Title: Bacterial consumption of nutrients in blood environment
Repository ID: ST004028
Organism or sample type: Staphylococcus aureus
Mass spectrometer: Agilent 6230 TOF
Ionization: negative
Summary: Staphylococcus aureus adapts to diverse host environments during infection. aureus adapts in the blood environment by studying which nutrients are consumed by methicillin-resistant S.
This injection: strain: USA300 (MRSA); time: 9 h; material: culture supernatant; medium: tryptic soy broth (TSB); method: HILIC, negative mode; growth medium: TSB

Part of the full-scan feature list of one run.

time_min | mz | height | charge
6.35 | 248.039 | 1.2e4 | -
6.35 | 197.962 | 7.4e3 | -
6.35 | 196.024 | 5.5e3 | -
6.37 | 1065.925 | 1.5e4 | -
6.37 | 146.923 | 8.7e3 | -
6.37 | 708.170 | 5.3e3 | -
6.38 | 172.022 | 8.4e3 | -
6.40 | 115.920 | 1.9e4 | -
6.40 | 104.034 | 6.6e3 | -
6.40 | 154.035 | 6.0e3 | -
6.42 | 572.195 | 1.5e4 | 1
6.42 | 640.183 | 9.7e3 | 1
6.42 | 918.807 | 7.2e3 | -
6.43 | 134.865 | 4.6e4 | -
6.43 | 550.213 | 8.6e3 | 1
6.43 | 625.334 | 7.8e3 | 1
6.45 | 136.862 | 1.9e4 | -
6.45 | 258.144 | 7.8e3 | -
6.45 | 281.036 | 6.5e3 | -
6.45 | 518.148 | 5.7e3 | -
6.45 | 157.871 | 5.6e3 | -
6.45 | 586.135 | 5.4e3 | -
6.47 | 132.867 | 4.3e4 | -
6.47 | 213.048 | 9.6e3 | -
6.48 | 1066.928 | 5.6e3 | -
6.50 | 133.922 | 1.2e4 | -
6.52 | 116.926 | 8.8e3 | -
6.55 | 142.927 | 1.2e4 | -
6.55 | 369.138 | 5.5e3 | -
6.57 | 216.933 | 2.7e4 | -
6.60 | 130.929 | 6.6e3 | -
6.62 | 215.103 | 5.9e3 | -
6.67 | 209.999 | 5.5e3 | -
6.68 | 740.491 | 9.2e3 | -
6.68 | 273.069 | 7.0e3 | -
6.68 | 142.011 | 7.0e3 | -
6.70 | 915.594 | 2.2e4 | 1
6.70 | 334.124 | 5.7e3 | -
6.70 | 182.984 | 5.6e3 | -
6.73 | 549.166 | 9.1e3 | -
6.73 | 617.153 | 5.8e3 | 1
6.75 | 205.081 | 2.5e4 | 1
6.75 | 186.037 | 1.5e4 | -
6.75 | 254.025 | 7.8e3 | -
6.75 | 141.923 | 7.0e3 | -
6.77 | 672.858 | 1.6e4 | -
6.77 | 118.050 | 1.3e4 | -
6.77 | 594.843 | 7.1e3 | -
6.77 | 876.822 | 6.3e3 | -
6.77 | 503.166 | 5.8e3 | 1
6.78 | 509.041 | 5.4e3 | -
6.80 | 604.870 | 1.9e4 | -
6.80 | 808.834 | 9.7e3 | -
6.80 | 944.811 | 5.3e3 | -
6.82 | 563.183 | 8.1e3 | -
6.82 | 413.108 | 6.1e3 | -
6.83 | 536.883 | 2.0e4 | 1
6.83 | 677.544 | 7.3e3 | -
6.83 | 958.972 | 7.2e3 | -
6.85 | 740.846 | 1.3e4 | 1
6.85 | 730.817 | 6.2e3 | -
6.85 | 182.982 | 6.2e3 | -
6.85 | 662.830 | 6.0e3 | -
6.85 | 130.928 | 5.7e3 | -
6.85 | 359.158 | 5.3e3 | -
6.87 | 237.983 | 3.0e4 | 1
6.87 | 400.908 | 2.4e4 | -
6.87 | 756.820 | 8.4e3 | -
6.92 | 526.856 | 5.7e3 | -
6.93 | 695.252 | 5.4e3 | 1
6.95 | 824.808 | 6.8e3 | -
6.95 | 196.024 | 5.2e3 | -
6.97 | 243.059 | 3.9e4 | 1
6.97 | 301.149 | 2.3e4 | 1
6.97 | 468.896 | 1.8e4 | 1
6.97 | 573.318 | 8.0e3 | 1
6.97 | 390.881 | 5.2e3 | -
6.98 | 373.065 | 1.9e4 | 1
7.00 | 379.123 | 2.7e4 | 1
7.00 | 311.046 | 2.0e4 | -
7.00 | 617.275 | 7.5e3 | 1
7.00 | 756.314 | 5.9e3 | -
7.02 | 313.097 | 1.9e4 | 1
7.03 | 381.084 | 3.9e4 | 1
7.03 | 211.082 | 2.3e4 | 1
7.03 | 345.176 | 1.5e4 | -
7.03 | 267.092 | 8.5e3 | -
7.03 | 154.975 | 8.4e3 | -
7.03 | 652.370 | 7.1e3 | 1
7.03 | 458.868 | 6.0e3 | -
7.05 | 305.077 | 3.5e4 | 1
7.05 | 279.070 | 3.2e4 | -
7.05 | 688.328 | 1.2e4 | 2
7.05 | 165.074 | 6.6e3 | -
7.07 | 666.346 | 1.2e4 | 1
7.07 | 620.844 | 1.2e4 | -
7.07 | 239.089 | 9.2e3 | -
7.07 | 226.078 | 7.7e3 | -
7.07 | 441.053 | 7.0e3 | -
7.07 | 304.034 | 5.3e3 | -
